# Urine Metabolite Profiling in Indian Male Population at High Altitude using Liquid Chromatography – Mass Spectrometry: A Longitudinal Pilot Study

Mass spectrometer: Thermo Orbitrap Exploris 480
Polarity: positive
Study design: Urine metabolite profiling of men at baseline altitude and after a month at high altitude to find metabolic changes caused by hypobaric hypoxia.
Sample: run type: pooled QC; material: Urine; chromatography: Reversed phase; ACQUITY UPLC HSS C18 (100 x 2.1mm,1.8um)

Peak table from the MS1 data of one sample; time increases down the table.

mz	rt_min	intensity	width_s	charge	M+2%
105.0335	0.13	3.9e6	11	-	-
180.0655	0.18	5.0e6	4	-	-
180.0655	0.27	5.3e6	10	-	-
105.0334	0.28	3.9e6	11	-	-
118.0862	0.35	4.0e6	10	-	-
118.0862	0.41	4.0e6	6	-	-
180.0655	0.45	5.1e6	6	-	-
105.0334	0.46	3.6e6	5	-	-
180.0655	0.53	5.3e6	9	-	-
105.0334	0.53	3.8e6	4	-	-
179.0181	0.56	4.9e6	4	-	-
239.0506	0.56	3.6e6	4	-	-
142.0461	0.56	2.8e6	7	-	-
101.5429	0.61	7.0e6	8	-	-
161.0519	0.61	6.6e6	5	1	19
182.9621	0.61	3.1e6	4	-	-
102.0219	0.61	2.8e6	7	-	-
218.9836	0.63	2.0e7	7	1	29
148.0259	0.63	1.9e7	7	1	-
124.0356	0.63	1.9e7	7	1	14
152.0360	0.63	1.8e7	7	1	6
100.0243	0.63	1.5e7	5	-	-
143.9968	0.63	9.5e6	8	-	-
190.0477	0.63	9.3e6	8	1	-
100.5263	0.63	8.8e6	7	-	-
163.0026	0.63	8.2e6	8	-	-
244.9924	0.63	7.7e6	6	1	8
188.1758	0.63	7.7e6	5	-	-
205.0244	0.63	7.6e6	8	-	-
165.0356	0.63	6.9e6	7	1	-
143.0414	0.63	6.4e6	8	1	21
319.0047	0.63	6.2e6	8	-	-
286.9585	0.63	6.1e6	7	-	-
188.0516	0.63	5.9e6	7	1	46
186.0186	0.63	5.1e6	8	-	-
169.0458	0.63	4.8e6	8	-	-
124.0411	0.63	4.5e6	7	-	-
458.9384	0.63	3.9e6	7	1	36
109.5316	0.63	3.5e6	7	-	-
102.0405	0.63	3.5e6	8	-	-
119.0301	0.63	3.4e6	7	-	-
372.9527	0.63	3.0e6	7	-	-
402.9361	0.63	3.0e6	7	-	-
168.0505	0.63	2.9e6	7	-	-
425.9523	0.63	2.8e6	6	1	-
268.9479	0.63	2.7e6	7	-	-
101.0251	0.63	2.4e6	7	-	-
216.9506	0.64	2.2e7	7	1	13
265.0156	0.64	1.7e7	7	1	27
284.0214	0.64	1.5e7	7	1	37
257.9772	0.64	1.4e7	7	1	25
171.0418	0.64	1.2e7	8	1	10
442.9608	0.64	1.1e7	7	1	45
224.9897	0.64	1.0e7	7	1	17
146.0298	0.64	9.3e6	7	-	-
276.9830	0.64	9.3e6	7	1	14
198.9400	0.64	8.6e6	7	1	15
200.9730	0.64	8.6e6	7	-	-
100.0287	0.64	8.3e6	7	-	-
165.0621	0.64	6.8e6	7	1	17
167.0128	0.64	6.7e6	7	-	-
400.9391	0.64	6.6e6	6	-	-
156.0765	0.64	6.5e6	6	-	-
234.1813	0.64	6.4e6	7	1	-
101.0196	0.64	5.8e6	7	-	-
398.9061	0.64	5.4e6	6	1	26
328.9804	0.64	4.9e6	8	1	50
382.9284	0.64	4.4e6	6	1	55
141.0509	0.64	4.2e6	7	-	-
423.9550	0.64	3.9e6	7	-	-
240.9671	0.64	3.8e6	6	1	-
401.9398	0.64	3.3e6	7	-	-
226.3709	0.64	3.2e6	7	-	-
214.9176	0.64	3.2e6	7	-	-
288.9560	0.64	3.2e6	7	-	-
244.9976	0.64	3.1e6	7	-	-
160.0567	0.64	3.1e6	7	-	-
202.9706	0.64	3.1e6	7	-	-
201.9739	0.64	3.0e6	7	-	-
416.9167	0.64	2.8e6	6	-	-
424.9559	0.64	2.7e6	6	-	-
214.0048	0.64	2.5e6	6	-	-
234.9612	0.66	6.3e6	6	-	-
274.9498	0.66	2.8e6	7	-	-
142.0462	0.67	1.7e7	5	1	4
268.9606	0.67	4.7e6	4	-	-
147.1128	0.67	3.9e6	6	-	-
325.1606	0.67	3.3e6	6	-	-
146.1652	0.67	3.0e6	5	-	-
487.2137	0.67	2.7e6	5	-	-
325.0888	0.67	2.4e6	4	-	-
159.1492	0.69	1.1e7	13	1	-
129.1386	0.69	3.4e6	5	-	-
202.0476	0.69	3.0e6	9	-	-
270.9459	0.71	3.2e6	4	-	-
284.8796	0.72	1.7e7	3	-	-
142.9387	0.72	9.9e6	3	-	-
306.8521	0.72	8.6e6	3	-	-
322.8260	0.72	6.9e6	3	-	-
284.8702	0.72	6.6e6	3	-	-
